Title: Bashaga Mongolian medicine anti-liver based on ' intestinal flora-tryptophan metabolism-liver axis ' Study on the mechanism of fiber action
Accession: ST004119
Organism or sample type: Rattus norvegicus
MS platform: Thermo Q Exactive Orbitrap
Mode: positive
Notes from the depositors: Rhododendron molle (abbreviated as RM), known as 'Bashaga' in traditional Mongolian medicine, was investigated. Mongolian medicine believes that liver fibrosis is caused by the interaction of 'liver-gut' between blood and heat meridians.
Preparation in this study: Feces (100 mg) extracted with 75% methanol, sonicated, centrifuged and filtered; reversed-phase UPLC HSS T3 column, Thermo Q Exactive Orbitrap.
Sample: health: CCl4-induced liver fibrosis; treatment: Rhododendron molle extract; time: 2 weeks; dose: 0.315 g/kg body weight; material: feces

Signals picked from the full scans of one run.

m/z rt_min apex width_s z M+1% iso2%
355.248 3.76 5.9e5 21 - - -
233.117 3.76 5.9e5 34 - - -
223.133 3.76 5.6e5 40 - - -
427.231 3.76 5.2e5 19 - - -
435.286 3.76 5.1e5 23 - - -
153.055 3.76 5.1e5 40 - - -
465.321 3.76 5.1e5 34 - - -
241.144 3.76 4.8e5 29 - - -
385.127 3.76 4.7e5 17 - - -
299.185 3.76 4.7e5 17 - - -
339.180 3.76 4.2e5 25 - - -
229.122 3.76 4.1e5 13 - - -
293.138 3.76 3.9e5 19 - - -
123.117 3.76 3.6e5 44 - - -
491.300 3.76 3.5e5 69 - - -
259.133 3.76 3.4e5 23 - - -
345.206 3.76 3.2e5 23 - - -
155.107 3.76 3.2e5 19 - - -
219.102 3.76 3.1e5 40 - - -
111.081 3.76 2.8e5 51 - - -
197.081 3.79 2.2e6 8 - - -
151.076 3.79 1.5e6 11 - - -
123.044 3.79 1.4e6 13 - - -
341.102 3.79 1.4e6 21 - - -
239.164 3.79 1.2e6 23 - - -
436.269 3.79 7.0e5 11 - - -
359.149 3.79 6.4e5 11 - - -
627.338 3.79 5.6e5 21 - - -
341.139 3.79 4.4e5 8 - - -
311.185 3.79 3.4e5 45 - - -
187.112 3.79 2.9e5 23 - - -
251.128 3.83 1.1e6 15 - - -
281.175 3.83 9.0e5 40 - - -
222.112 3.83 8.6e5 34 - - -
472.244 3.83 7.6e5 17 - - -
281.138 3.83 3.8e5 17 - - -
293.175 3.83 3.4e5 30 - - -
169.122 3.83 3.1e5 44 - - -
369.225 3.86 2.4e6 15 - - -
474.260 3.86 2.4e6 6 - - -
